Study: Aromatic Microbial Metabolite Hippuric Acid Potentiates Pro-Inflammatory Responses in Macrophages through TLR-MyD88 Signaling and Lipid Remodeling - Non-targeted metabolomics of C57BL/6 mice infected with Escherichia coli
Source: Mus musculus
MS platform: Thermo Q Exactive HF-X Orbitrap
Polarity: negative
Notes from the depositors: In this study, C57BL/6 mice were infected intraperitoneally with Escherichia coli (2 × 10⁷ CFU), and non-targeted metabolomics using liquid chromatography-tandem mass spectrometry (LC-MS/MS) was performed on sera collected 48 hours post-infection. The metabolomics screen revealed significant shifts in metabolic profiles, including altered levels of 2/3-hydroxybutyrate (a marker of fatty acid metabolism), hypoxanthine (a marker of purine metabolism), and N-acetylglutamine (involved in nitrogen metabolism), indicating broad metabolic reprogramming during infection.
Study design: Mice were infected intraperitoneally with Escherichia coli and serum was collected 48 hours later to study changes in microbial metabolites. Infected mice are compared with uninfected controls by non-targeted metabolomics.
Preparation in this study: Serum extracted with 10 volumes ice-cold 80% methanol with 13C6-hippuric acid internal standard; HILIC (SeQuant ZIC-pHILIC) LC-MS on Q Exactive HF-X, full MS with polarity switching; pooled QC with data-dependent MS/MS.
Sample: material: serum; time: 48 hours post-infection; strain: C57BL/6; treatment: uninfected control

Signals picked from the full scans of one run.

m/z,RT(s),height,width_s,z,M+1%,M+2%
407.2805,168,2.0e8,4,1,26,4
178.0509,168,7.1e7,3,1,10,-
251.1289,168,3.9e7,3,1,12,-
87.0451,168,2.6e7,4,1,4,-
393.2650,168,1.8e7,4,1,25,-
183.0677,168,1.3e7,3,-,-,-
117.0556,168,1.2e7,7,1,6,-
144.0665,168,1.2e7,4,-,-,-
295.1187,168,1.0e7,3,-,-,-
121.0406,168,6.8e6,4,-,-,-
85.0295,168,6.6e6,3,-,-,-
249.0881,168,6.4e6,4,-,-,-
464.3018,168,5.6e6,4,1,23,-
309.1015,168,5.5e6,3,-,-,-
144.0454,168,5.1e6,4,-,-,-
156.0454,168,4.8e6,4,1,14,-
176.0387,168,4.8e6,4,-,-,-
530.2795,168,4.3e6,4,1,33,-
212.0023,169,2.7e8,7,1,9,4
202.0510,169,1.3e8,4,1,12,-
125.0355,169,3.2e7,3,1,6,1
245.0932,169,2.7e7,4,1,15,-
188.0717,169,1.9e7,4,1,9,-
87.0087,169,1.9e7,3,-,-,-
221.0744,169,8.2e6,3,-,-,-
241.0831,170,5.1e6,6,1,9,-
75.0087,171,1.9e8,9,1,2,-
160.0699,171,6.5e6,4,2,16,-
151.0512,171,4.1e6,6,-,-,-
321.1473,171,4.0e6,6,1,16,-
87.0087,172,2.0e8,4,1,4,1
87.0087,174,2.3e8,7,1,3,1
87.0087,176,1.8e8,6,1,4,1
75.0088,176,1.4e8,4,-,-,-
75.0087,177,1.5e8,6,-,-,-
75.0087,179,1.2e8,7,1,0,-
204.0666,179,2.2e7,9,1,11,-
93.0345,183,6.9e6,13,-,-,-
87.0088,184,4.3e7,7,-,-,-
94.9806,184,1.3e7,9,-,-,-
283.0824,185,8.6e6,10,1,12,-
166.0543,185,7.1e6,9,-,-,-
75.0087,186,1.3e8,11,1,2,-
179.0350,186,5.2e6,8,1,12,-
87.0087,190,2.6e7,12,-,-,-
75.0087,191,9.4e7,8,-,-,-
166.0543,191,7.4e6,8,-,-,-
179.0350,191,7.0e6,11,-,-,-
93.0345,191,6.4e6,40,-,-,-
219.1755,191,4.4e6,6,-,-,-
75.0087,194,1.0e8,13,1,2,-
111.0199,194,1.3e7,4,-,-,-
89.0244,195,4.3e6,4,-,-,-
94.9806,196,1.3e7,19,-,-,-
103.0400,197,7.6e7,7,-,-,-
219.1754,197,4.1e6,39,-,-,-
89.0244,198,3.5e7,3,-,-,-
218.1034,198,1.8e7,16,1,9,1
166.0179,198,1.0e7,7,1,4,4
111.0199,199,2.0e7,9,1,4,-
103.0400,200,8.1e7,4,1,5,1
89.0244,202,1.8e8,4,-,-,-
166.0179,202,1.1e7,8,1,3,4
201.0576,202,4.7e6,4,-,-,-
103.0400,203,9.0e7,7,1,4,1
187.0419,203,4.5e6,3,-,-,-
89.0244,205,4.7e8,4,-,-,-
75.0087,205,5.5e7,12,1,0,-
201.0576,205,5.0e6,8,1,7,-
103.0400,207,7.5e7,8,-,-,-
89.0244,208,9.1e8,6,-,-,-
187.0419,208,2.9e7,6,-,-,-
89.0244,212,1.2e9,4,1,5,1
94.9806,212,1.2e7,4,-,-,-
187.0419,214,4.1e7,6,-,-,-
89.0176,216,4.8e6,4,-,-,-
186.0455,217,1.3e7,11,-,-,-
89.0227,218,1.8e7,9,-,-,-
89.0186,218,6.1e6,6,-,-,-
89.0314,218,5.4e6,10,-,-,-
90.0276,220,6.9e7,4,1,1,1
75.0087,220,1.8e7,11,-,-,-
91.0285,220,1.4e7,20,1,3,-
166.0542,220,8.8e6,33,-,-,-
89.0312,220,4.8e6,9,-,-,-
187.0419,222,8.8e7,9,1,6,1
90.0276,222,6.7e7,7,-,-,-
221.0123,222,9.1e6,4,-,-,-
89.0244,223,1.9e9,11,1,0,-
94.9805,226,1.2e7,13,-,-,-
89.0244,229,1.1e9,10,1,2,-
181.0506,229,1.8e7,10,1,9,1
103.0400,231,2.5e7,6,-,-,-
94.9806,231,1.4e7,4,-,-,-
166.0543,231,8.6e6,4,-,-,-
89.0244,235,3.1e8,5,-,-,-
103.0400,236,2.4e7,10,-,-,-
89.0244,238,3.0e8,8,-,-,-
219.1755,238,4.2e6,8,-,-,-
87.0088,242,8.7e6,18,-,-,-
166.0543,243,9.9e6,15,-,-,-
93.0345,243,6.6e6,19,-,-,-
103.0400,244,1.4e7,20,-,-,-
187.0420,245,1.7e7,5,1,6,1
186.0456,245,4.4e6,5,1,6,23
94.9805,248,1.5e7,5,-,-,-
94.9806,253,1.6e7,9,-,-,-
166.0543,253,1.0e7,11,-,-,-
187.0419,253,9.5e6,7,-,-,-
219.1755,253,4.5e6,19,-,-,-
89.0244,256,1.9e8,4,-,-,-
94.9806,256,1.5e7,7,-,-,-
112.0516,256,7.9e6,16,-,-,-
89.0244,258,2.1e8,8,-,-,-
93.0345,258,6.9e6,42,-,-,-
166.0543,261,9.9e6,8,-,-,-
91.0400,262,1.3e7,8,1,3,-
75.0087,262,5.2e6,9,-,-,-
89.0244,265,1.8e8,15,-,-,-
94.9806,265,1.6e7,4,-,-,-
91.0400,266,1.3e7,8,1,3,1
94.9806,268,1.6e7,6,-,-,-
103.0400,268,9.5e6,23,-,-,-
166.0543,269,1.0e7,21,-,-,-
91.0400,270,1.0e7,8,-,-,-
75.0087,270,4.8e6,9,-,-,-
89.0244,275,1.5e8,5,-,-,-
94.9806,276,1.6e7,11,-,-,-
128.0352,277,1.1e7,8,-,-,-
219.1755,277,4.2e6,26,-,-,-
89.0244,279,1.4e8,5,-,-,-
94.9806,280,1.5e7,7,-,-,-
89.0244,281,1.4e8,9,1,0,-
128.0352,281,2.0e7,8,-,-,-
94.9806,283,1.6e7,9,-,-,-
111.0200,286,7.9e6,10,1,4,-
128.0353,287,2.4e7,15,1,5,1
124.9913,287,1.8e7,8,-,-,-
103.0149,287,8.0e6,5,-,-,-
243.0623,288,7.1e6,18,1,9,1
94.9806,289,1.7e7,3,-,-,-
187.0420,289,1.6e7,5,1,7,-
186.0456,289,4.2e6,5,-,-,-
89.0244,290,1.3e8,14,-,-,-
94.9807,292,1.6e7,7,-,-,-
103.0148,294,1.8e7,4,-,-,-
124.9913,295,2.7e7,12,1,2,1
94.9806,296,1.7e7,12,-,-,-
93.0346,297,6.1e6,6,-,-,-
124.9914,298,2.8e7,16,1,2,4
103.0149,298,2.0e7,5,1,2,-
89.0244,299,7.2e7,12,1,4,-
128.0353,301,2.1e7,5,-,-,-
103.0149,301,1.8e7,8,1,2,-
219.1755,301,4.1e6,16,-,-,-
94.9806,302,1.8e7,6,-,-,-
93.0346,302,6.5e6,5,-,-,-
89.0244,303,5.7e7,7,1,3,-
128.0352,303,2.0e7,3,-,-,-
128.0354,305,2.0e7,6,-,-,-
75.0088,305,5.5e6,6,-,-,-
128.0353,307,2.1e7,9,-,-,-
166.0543,307,1.1e7,9,-,-,-
219.1755,307,4.2e6,28,-,-,-
94.9806,308,1.7e7,16,-,-,-
75.0087,308,5.9e6,6,-,-,-
93.0346,310,6.1e6,11,-,-,-
89.0245,311,4.1e7,5,-,-,-
89.0244,313,3.9e7,6,-,-,-
75.0088,313,6.3e6,23,-,-,-
166.0543,314,1.0e7,7,-,-,-
128.0353,316,1.9e7,16,-,-,-
94.9807,317,1.6e7,5,-,-,-
94.9806,321,1.6e7,12,-,-,-
166.0543,321,1.2e7,10,-,-,-
164.0718,324,4.5e7,15,1,9,-
93.0346,324,6.1e6,20,-,-,-
89.0245,328,2.1e7,5,-,-,-
174.0989,328,7.2e6,16,-,-,-
89.0244,330,2.0e7,19,-,-,-
164.0717,331,4.0e7,9,-,-,-
94.9806,333,1.6e7,5,-,-,-
166.0542,333,1.1e7,9,-,-,-
94.9806,338,1.6e7,9,-,-,-
94.9806,342,1.5e7,5,-,-,-
78.9189,342,4.6e6,6,-,-,-
75.0087,342,4.3e6,6,-,-,-
93.0346,343,5.5e6,19,-,-,-
80.9168,346,7.9e6,3,-,-,-
94.9806,347,1.6e7,8,-,-,-
166.0543,347,1.3e7,18,1,5,4
93.0345,347,5.1e6,8,-,-,-
75.0087,347,4.2e6,12,-,-,-
78.9189,348,1.0e7,6,-,-,-
140.9193,349,4.6e6,7,-,-,-
78.9189,351,1.5e7,8,-,-,-
80.9168,351,1.4e7,6,-,-,-
142.9171,355,7.2e6,10,-,-,-
140.9192,355,6.9e6,6,-,-,-
178.0721,355,5.3e6,9,-,-,-
80.9168,356,1.8e7,10,-,-,-
130.0872,356,1.1e7,8,-,-,-
94.9806,357,1.5e7,7,-,-,-
130.0873,357,1.4e7,6,-,-,-
166.0543,358,1.2e7,6,-,-,-
142.9171,358,8.8e6,15,-,-,-
140.9192,358,8.1e6,5,-,-,-
93.0345,358,5.4e6,35,-,-,-
219.1754,358,4.1e6,139,-,-,-
80.9168,359,2.1e7,6,-,-,-
78.9189,359,1.8e7,8,-,-,-
130.0872,360,2.9e7,6,-,-,-
178.0721,360,6.7e6,6,1,6,1
80.9168,363,2.2e7,9,-,-,-
94.9806,363,1.6e7,5,-,-,-
80.9168,365,2.0e7,4,-,-,-
78.9189,365,1.7e7,8,-,-,-
166.0543,365,1.1e7,4,-,-,-
140.9192,365,7.3e6,10,1,1,1
130.0872,366,4.0e7,15,1,0,-
137.1044,366,5.7e6,10,-,-,-
80.9168,367,1.9e7,7,-,-,-
94.9806,369,1.6e7,7,-,-,-
166.0543,369,1.1e7,5,-,-,-
78.9189,372,1.3e7,8,-,-,-
80.9168,373,1.4e7,14,-,-,-
142.9171,373,5.1e6,6,-,-,-
140.9192,373,5.0e6,5,-,-,-
166.0542,374,1.2e7,5,-,-,-
78.9189,375,1.0e7,5,-,-,-
130.0873,377,2.1e7,6,1,0,-
94.9805,379,1.7e7,6,-,-,-
166.0542,381,1.2e7,7,-,-,-
514.2847,384,7.2e6,5,1,28,-
94.9806,385,1.8e7,17,-,-,-
137.1044,385,5.4e6,12,-,-,-
163.0612,387,1.4e7,7,1,6,-
94.9806,390,1.7e7,5,-,-,-
166.0542,391,1.1e7,3,-,-,-
96.9697,392,6.3e6,6,-,-,-
94.9806,395,1.8e7,10,-,-,-
199.0379,395,6.5e6,23,1,6,31
98.9668,395,4.1e6,6,-,-,-
148.0437,398,7.4e6,8,-,-,-
96.9697,400,1.6e7,3,-,-,-
98.9668,401,9.2e6,8,-,-,-
148.0437,404,8.9e6,12,-,-,-
96.9697,407,2.9e7,8,-,-,-
94.9806,410,1.8e7,16,-,-,-
96.9697,411,4.6e7,10,-,-,-
96.9698,413,4.2e7,5,-,-,-
96.9697,419,5.4e7,8,-,-,-
98.9668,419,2.0e7,4,-,-,-
203.0827,420,4.1e7,7,-,-,-
208.9346,420,1.4e7,16,-,-,-
243.0623,420,1.3e7,12,1,10,1
210.9316,420,5.8e6,17,-,-,-
96.9698,421,5.8e7,6,-,-,-
203.0827,423,4.4e7,8,1,12,1
98.9668,423,2.4e7,4,-,-,-
293.1145,423,4.6e6,8,1,13,-
96.9697,425,7.0e7,9,-,-,-
166.0543,425,5.8e6,6,-,-,-
98.9668,428,2.6e7,8,-,-,-
94.9806,428,1.7e7,21,-,-,-
210.9317,428,6.9e6,9,-,-,-
96.9698,430,6.7e7,6,-,-,-
135.0299,430,8.7e6,7,-,-,-
116.0717,430,7.8e6,6,-,-,-
246.0573,430,6.0e6,28,1,7,37
166.0543,430,5.3e6,6,-,-,-
96.9698,431,7.5e7,4,-,-,-
208.9347,431,1.9e7,11,-,-,-
98.9668,434,3.2e7,9,-,-,-
88.0404,437,9.0e6,4,1,4,-
96.9697,438,8.3e7,9,-,-,-
116.0716,438,1.8e7,8,1,5,-
88.0404,439,1.2e7,6,1,3,-
131.0461,439,1.1e7,7,1,4,-
167.0228,439,8.7e6,7,1,4,34
166.0542,440,4.1e6,4,-,-,-
208.9346,443,1.2e7,6,-,-,-
98.9667,444,3.8e7,18,-,-,-
114.0559,445,6.5e6,6,1,4,-
96.9697,448,9.8e7,13,1,0,36
94.9806,448,1.7e7,10,-,-,-
246.0572,448,5.7e6,19,-,-,-
208.9346,449,1.3e7,7,-,-,-
226.9964,452,1.1e7,26,1,6,35
134.8946,452,4.6e6,9,-,-,-
135.0298,453,2.4e7,7,1,4,1
167.0209,456,4.1e7,5,1,3,-
94.9806,456,2.0e7,3,-,-,-
93.0345,456,4.3e6,26,-,-,-
166.0543,457,7.6e6,21,-,-,-
93.0345,461,4.5e6,9,-,-,-
167.0209,462,1.3e8,7,1,6,1
335.0495,463,3.2e7,13,1,11,1
96.9697,467,9.3e6,11,-,-,-
93.0345,467,4.5e6,6,-,-,-
157.0366,472,1.5e7,4,-,-,-
180.0665,473,4.5e7,10,1,10,1
190.0938,474,5.3e6,9,-,-,-
157.0366,475,2.4e7,3,-,-,-
93.0345,477,4.4e6,12,-,-,-
94.9806,479,2.1e7,18,-,-,-
96.9697,479,6.2e6,16,-,-,-
195.0510,481,1.6e7,11,1,6,1
166.0543,482,6.2e6,7,-,-,-
181.0717,484,5.2e6,12,1,6,-
173.0931,486,5.9e6,10,1,7,-
94.9806,492,1.8e7,7,-,-,-
94.9806,497,1.9e7,11,-,-,-
166.0543,497,6.9e6,5,-,-,-
93.0345,498,4.1e6,17,-,-,-
113.0244,499,4.7e6,5,-,-,-
215.0329,499,4.7e6,6,-,-,-
166.0543,502,6.7e6,5,-,-,-
94.9806,503,1.8e7,7,-,-,-
71.0138,503,7.5e6,6,-,-,-
175.0247,505,7.0e6,6,-,-,-
366.1091,506,1.3e7,17,-,-,-
215.0329,507,2.2e7,11,1,6,34
161.0455,509,5.9e6,9,-,-,-
113.0244,510,1.7e7,6,-,-,-
101.0243,510,7.1e6,20,-,-,-
124.0072,511,2.8e8,7,-,-,-
126.0030,511,1.6e7,4,-,-,-
89.0244,511,1.0e7,11,-,-,-
298.1144,511,5.9e6,11,1,12,2
118.0509,512,1.3e7,10,1,5,-
71.0138,512,1.1e7,11,-,-,-
79.9573,514,9.8e6,7,-,-,-
124.0072,516,5.0e8,8,1,2,5
94.9806,516,1.9e7,15,-,-,-
113.0243,516,1.8e7,6,-,-,-
249.0221,516,1.4e7,7,1,4,9
143.0348,517,4.1e6,8,-,-,-
124.0073,519,4.8e8,9,1,0,5
125.0066,519,4.0e6,15,-,-,-
304.0708,520,3.1e7,18,1,9,4
94.9806,520,1.9e7,7,-,-,-
215.0329,521,7.8e6,13,-,-,-
126.0030,523,2.1e7,6,-,-,-
124.0101,523,4.0e6,11,-,-,-
101.0244,524,8.0e6,9,1,5,-
113.0244,525,2.3e7,15,1,5,-
71.0138,525,1.3e7,9,1,3,-
161.0455,525,7.9e6,8,1,6,2
179.0561,526,2.8e7,29,1,7,1
89.0244,526,1.2e7,19,1,3,25
119.0349,526,4.4e6,7,-,-,-
88.0404,527,2.3e7,6,-,-,-
359.1197,527,1.2e7,15,1,15,-
143.0349,527,4.9e6,10,1,7,-
130.0621,529,1.8e7,8,1,4,-
367.1054,530,5.4e7,16,1,13,2
88.0404,530,3.6e7,4,1,3,-
94.9806,530,1.8e7,10,-,-,-
310.1257,530,1.3e7,10,1,11,2
547.1692,530,6.8e6,12,1,20,5
130.0621,531,2.0e7,8,1,4,-
71.0138,531,9.6e6,6,-,-,-
195.0510,531,7.4e6,16,1,7,-
88.0404,533,3.6e7,8,1,3,-
288.0759,535,5.7e6,7,1,7,4
361.0074,535,4.7e6,9,1,3,7
94.9806,536,1.6e7,3,-,-,-
254.9817,536,5.1e6,7,-,-,-
147.0298,536,4.0e6,15,1,5,-
94.9806,537,1.6e7,9,-,-,-
108.0124,537,4.1e6,5,1,2,4
254.9817,539,6.7e6,9,1,6,4
286.0603,539,6.3e6,9,1,7,3
128.0352,545,6.7e6,6,-,-,-
127.0512,546,9.8e6,9,1,4,-
313.1131,546,5.8e6,10,1,11,-
145.0618,547,2.3e8,9,1,0,1
146.0456,547,3.0e7,4,1,6,1
146.0648,547,1.3e7,9,1,2,1
128.0353,548,7.5e6,8,1,6,-
146.0457,551,6.5e7,7,1,5,1
152.0596,551,1.1e7,10,-,-,-
102.0560,551,4.3e6,9,1,4,-
219.1754,551,4.0e6,76,-,-,-
145.0619,552,1.4e8,4,-,-,-
147.0427,552,6.2e6,9,1,6,-
131.0461,555,1.3e7,5,-,-,-
146.0458,556,3.6e7,5,-,-,-
94.9806,558,1.8e7,6,-,-,-
131.0462,558,1.6e7,7,1,4,-
194.9059,558,5.7e6,14,-,-,-
174.0408,561,1.3e7,5,-,-,-
236.9294,561,5.7e6,7,-,-,-
94.9806,562,1.7e7,5,-,-,-
80.9747,562,5.4e6,10,-,-,-
158.9520,563,5.8e6,10,-,-,-
94.9806,564,1.8e7,7,-,-,-
159.0298,566,1.0e7,8,1,7,1
132.0301,568,4.1e6,3,-,-,-
